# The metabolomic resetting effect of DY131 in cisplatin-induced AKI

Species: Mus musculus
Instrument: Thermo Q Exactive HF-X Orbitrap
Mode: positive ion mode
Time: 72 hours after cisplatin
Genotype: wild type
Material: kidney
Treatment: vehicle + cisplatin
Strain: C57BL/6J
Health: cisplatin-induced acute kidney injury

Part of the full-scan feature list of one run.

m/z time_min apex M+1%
327.2 10.42 5.1e3 -
612.2 10.42 4.8e3 -
305.0 10.42 4.1e3 -
200.1 10.44 2.1e4 -
363.0 10.44 6.7e3 -
432.2 10.44 6.2e3 -
179.1 10.45 1.1e4 -
173.1 10.47 1.9e4 -
97.1 10.49 9.9e4 -
196.2 10.49 1.0e4 -
223.1 10.49 5.4e3 -
182.1 10.50 2.3e4 -
903.8 10.52 4.7e3 -
346.9 10.54 9.5e3 -
898.8 10.54 5.9e3 -
135.1 10.55 8.0e3 -
758.6 10.57 2.1e5 -
496.3 10.57 1.9e5 -
208.2 10.57 1.7e5 -
256.3 10.57 7.1e4 -
173.1 10.59 1.7e4 -
346.1 10.59 1.4e4 -
248.1 10.59 5.0e3 -
329.1 10.59 4.9e3 -
332.1 10.59 4.0e3 -
310.2 10.60 4.1e4 -
236.1 10.60 3.3e4 -
900.8 10.60 1.0e4 -
103.1 10.62 8.0e3 -
81.0 10.64 1.0e4 -
278.1 10.64 9.3e3 -
685.2 10.64 7.0e3 -
758.2 10.64 5.2e3 -
186.1 10.65 7.5e3 -
874.8 10.65 4.2e3 -
364.1 10.69 1.3e4 -
236.1 10.70 3.2e4 -
902.8 10.70 2.9e4 52
290.1 10.70 1.2e4 -
876.8 10.70 1.0e4 -
223.1 10.70 7.4e3 -
901.8 10.70 6.5e3 -
907.8 10.70 5.8e3 -
309.2 10.70 4.0e3 -
256.3 10.72 5.2e4 -
199.2 10.72 3.9e4 -
310.2 10.72 3.3e4 -
265.1 10.72 2.4e4 -
173.1 10.72 2.3e4 -
238.2 10.72 1.8e4 -
197.2 10.72 1.2e4 -
792.6 10.74 7.5e4 50
208.2 10.75 1.7e5 -
140.1 10.75 8.9e4 -
758.6 10.75 6.1e4 42
782.6 10.75 5.0e4 48
807.6 10.75 3.6e4 62
760.6 10.75 2.6e4 44
734.6 10.75 1.6e4 -
834.6 10.75 1.1e4 -
198.1 10.75 8.3e3 -
269.1 10.75 8.1e3 -
832.6 10.75 7.8e3 -
923.7 10.75 6.3e3 -
229.1 10.75 5.3e3 -
877.8 10.77 4.8e3 -
784.6 10.79 3.2e4 45
810.6 10.79 2.5e4 38
786.6 10.79 2.4e4 -
524.4 10.79 2.2e4 -
818.6 10.79 1.5e4 57
337.3 10.79 1.4e4 -
794.6 10.79 1.3e4 -
703.6 10.79 1.3e4 -
385.3 10.79 1.2e4 -
137.0 10.80 5.4e4 -
298.3 10.80 6.4e3 -
686.2 10.80 4.4e3 -
496.3 10.82 1.8e4 -
311.2 10.82 7.3e3 -
339.3 10.82 5.4e3 -
806.6 10.84 7.1e4 -
198.1 10.84 1.1e4 -
362.9 10.84 5.5e3 -
104.1 10.85 2.3e5 -
140.1 10.85 1.0e5 -
336.2 10.85 4.8e3 -
75.1 10.85 3.8e3 -
685.2 10.89 7.9e3 -
223.1 10.89 6.9e3 -
241.1 10.89 6.1e3 -
208.2 10.90 1.8e5 -
310.2 10.90 3.7e4 -
315.1 10.90 6.7e3 -
219.0 10.90 4.3e3 -
199.2 10.92 3.6e4 -
179.0 10.92 1.5e4 -
234.0 10.92 5.8e3 -
217.1 10.93 6.6e3 -
787.6 10.93 5.5e3 -
224.2 10.97 1.6e4 -
197.1 10.97 8.0e3 -
430.2 10.97 5.6e3 -
160.9 10.98 1.6e4 -
194.2 11.02 1.1e5 -
142.1 11.02 6.5e4 -
268.1 11.02 3.7e4 -
236.1 11.02 3.0e4 -
432.2 11.02 1.3e4 -
198.1 11.02 9.9e3 -
104.1 11.03 2.4e5 -
241.1 11.03 1.2e4 -
766.5 11.03 6.9e3 -
240.1 11.03 5.9e3 -
334.1 11.03 5.1e3 -
363.0 11.03 4.6e3 -
785.6 11.03 4.3e3 -
177.1 11.05 2.1e4 -
224.2 11.05 2.1e4 -
91.1 11.05 1.7e4 -
197.1 11.05 9.9e3 -
250.2 11.05 8.7e3 -
323.2 11.05 8.2e3 -
258.1 11.06 5.9e4 -
381.2 11.06 7.8e3 -
167.2 11.09 7.4e4 -
182.1 11.09 3.0e4 -
241.1 11.09 1.5e4 -
196.2 11.09 7.3e3 -
194.2 11.11 1.2e5 -
85.1 11.11 2.8e4 -
254.1 11.11 8.1e3 -
354.3 11.11 7.0e3 -
279.2 11.11 6.9e3 -
612.2 11.11 6.9e3 -
329.2 11.11 6.6e3 -
208.2 11.13 2.1e5 -
238.2 11.13 2.6e4 -
338.1 11.13 1.0e4 -
302.1 11.13 7.8e3 -
137.0 11.14 1.5e5 -
141.1 11.14 4.0e4 -
265.1 11.14 1.3e4 -
224.9 11.14 1.2e4 -
415.2 11.14 6.8e3 -
224.2 11.16 2.1e4 -
184.2 11.16 1.4e4 -
260.2 11.16 8.5e3 -
278.1 11.16 6.4e3 -
506.2 11.16 6.3e3 -
97.1 11.17 1.1e5 -
419.3 11.17 1.8e4 -
135.1 11.17 1.4e4 -
197.1 11.17 1.1e4 -
198.1 11.17 1.1e4 -
734.6 11.19 8.7e3 -
812.5 11.19 6.3e3 -
74.1 11.21 9.7e4 -
236.1 11.22 3.3e4 -
203.0 11.22 8.5e3 -
235.2 11.22 6.3e3 -
189.1 11.22 5.5e3 -
177.1 11.24 1.7e4 -
200.1 11.24 1.4e4 -
241.1 11.24 1.4e4 -
768.6 11.24 1.2e4 -
223.1 11.24 8.6e3 -
72.1 11.24 6.5e3 -
347.1 11.24 6.1e3 -
226.2 11.25 1.3e5 -
806.6 11.25 2.4e4 -
252.2 11.25 1.6e4 -
257.3 11.25 1.4e4 -
292.2 11.25 8.5e3 -
74.1 11.27 1.2e5 -
304.1 11.27 9.4e3 -
766.5 11.27 8.8e3 -
329.1 11.27 5.5e3 -
352.3 11.27 5.2e3 -
365.1 11.27 5.1e3 -
208.2 11.29 2.1e5 -
124.1 11.29 7.5e4 -
108.1 11.29 5.2e4 -
95.1 11.29 5.1e4 -
324.1 11.29 8.4e3 -
187.1 11.30 6.1e4 -
256.3 11.30 5.6e4 -
198.2 11.30 1.4e4 -
684.2 11.30 1.2e4 70
264.2 11.30 6.5e3 -
288.3 11.32 1.9e5 -
182.1 11.32 3.3e4 -
236.1 11.32 3.0e4 -
177.1 11.32 1.7e4 -
761.6 11.32 6.5e3 -
169.1 11.33 2.2e5 -
253.1 11.33 1.9e4 -
221.1 11.35 6.8e3 -
381.2 11.35 6.3e3 -
104.1 11.37 2.6e5 -
